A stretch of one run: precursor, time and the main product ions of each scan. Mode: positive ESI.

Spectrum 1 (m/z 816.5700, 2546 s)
large (20-100%)	184.0148, 798.7062
medium (5-20%)	461.3623, 463.2906, 631.7000, 780.6918, 782.6008, 799.7355
small (0-5%)	675.7318, 716.6592, 756.7834, 784.7740

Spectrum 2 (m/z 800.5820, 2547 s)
large (20-100%)	184.0390, 782.6820
medium (5-20%)	659.6730, 783.6804
small (0-5%)	184.9431, 617.6500, 641.6340, 642.6177, 660.6123, 741.7067, 764.6338

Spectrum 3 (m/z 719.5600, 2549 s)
large (20-100%)	184.0731, 185.0766
medium (5-20%)	186.0773
small (0-5%)	124.9997

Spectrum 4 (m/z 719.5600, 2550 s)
large (20-100%)	184.0454, 185.0643, 701.7227
medium (5-20%)	186.0860
small (0-5%)	480.1160, 621.6884, 659.6838, 661.7008, 700.8120, 702.6740

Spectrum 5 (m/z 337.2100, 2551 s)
large (20-100%)	263.2298, 277.2153, 319.2949
medium (5-20%)	109.1396, 123.1017, 137.1763, 147.1446, 151.1617, 175.1990, 179.2106, 217.2337, 221.2802, 249.2566, 291.2949, 295.2922, 301.3545, 320.3653
small (0-5%)	91.1073, 95.1332, 121.1247, 135.1097, 139.0595, 141.1211, 152.0548, 161.1431, 169.1362, 177.1896, 181.0609, 183.1761, 209.2393, 225.2404, 227.2128, 251.3078, 278.2568, 279.2193, 292.2875

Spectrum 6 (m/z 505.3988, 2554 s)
large (20-100%)	487.4973
medium (5-20%)	445.4367, 447.3973, 448.4264, 459.5061, 469.4836, 488.5012, 497.2029
small (0-5%)	179.1327, 195.2508, 223.2174, 251.2443, 277.2395, 313.2128, 351.3313, 365.3866, 389.3632, 393.3042, 405.4347, 407.4362, 416.1125, 429.3559, 431.3521, 462.3806, 470.3855, 473.4431

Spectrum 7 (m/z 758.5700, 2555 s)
large (20-100%)	184.0238, 281.0152, 573.5731, 617.6251
medium (5-20%)	429.1168, 503.1586, 699.5422, 740.6117
small (0-5%)	184.9155, 341.0677, 355.1467, 415.2068, 502.1498, 504.3055, 671.6815, 697.5416, 698.5698, 741.6248

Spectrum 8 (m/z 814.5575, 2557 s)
large (20-100%)	778.7413, 780.6805, 796.7092
medium (5-20%)	184.0291, 629.7026, 648.5356
small (0-5%)	594.4878, 606.5437, 608.4207, 646.5862, 660.5963, 673.7611, 797.5667

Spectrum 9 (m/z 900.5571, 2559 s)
large (20-100%)	184.0730
medium (5-20%)	485.2066
small (0-5%)	125.0002, 185.0782, 222.9340, 329.7965, 340.8884, 430.3224, 543.1107, 560.2975, 564.5629, 775.9349, 813.4305

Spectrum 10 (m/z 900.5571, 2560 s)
large (20-100%)	603.7256, 715.7571, 771.7126, 813.7053, 882.6542, 883.6106
medium (5-20%)	184.1500, 335.4062, 340.4116, 516.5728, 526.4551, 596.4601, 599.8599, 616.7858, 623.6475, 631.7537, 650.7383, 716.6139, 761.7083, 780.7627, 800.6697, 802.9362, 812.8635, 814.5699, 815.7249, 826.8920, 840.8011, 841.7744, 842.7278, 846.5725, 847.8350, 857.2731, 864.6995, 868.8921, 870.6021, 891.5472

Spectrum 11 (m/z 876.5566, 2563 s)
large (20-100%)	184.0730
medium (5-20%)	623.5058, 691.5232, 789.4320
small (0-5%)	108.9819, 144.8151, 185.0772, 207.9951, 315.3819, 403.3031, 404.8159, 452.4814, 688.2189, 748.4905, 819.2347

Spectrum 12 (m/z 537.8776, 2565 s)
large (20-100%)	505.1975, 520.4513, 521.2155
medium (5-20%)	281.1497, 282.2025, 283.0892, 477.4456, 479.3350, 493.4658, 504.3096
small (0-5%)	269.3276, 411.3853, 420.0829, 478.2821, 480.5004, 489.6995, 501.5333, 502.5381

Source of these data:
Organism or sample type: Mus musculus; MERS coronavirus
Mass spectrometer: LTQ Orbitrap Velos
Preparation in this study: MPLEx chloroform/methanol extraction of lung homogenate; lipid (organic) phase analysed by LC-MS/MS on an LTQ Orbitrap Velos, positive mode, HSS T3 column.
Method: lipidomics LC-MS/MS positive mode, LTQ Orbitrap Velos, HSS T3
Dose: 5x10^6 pfu
Strain: C57BL/6J-hDPP4
Material: lung
Treatment: icMERS-CoV MA1 infection, 5x10^6 pfu
Time: day 4
Project: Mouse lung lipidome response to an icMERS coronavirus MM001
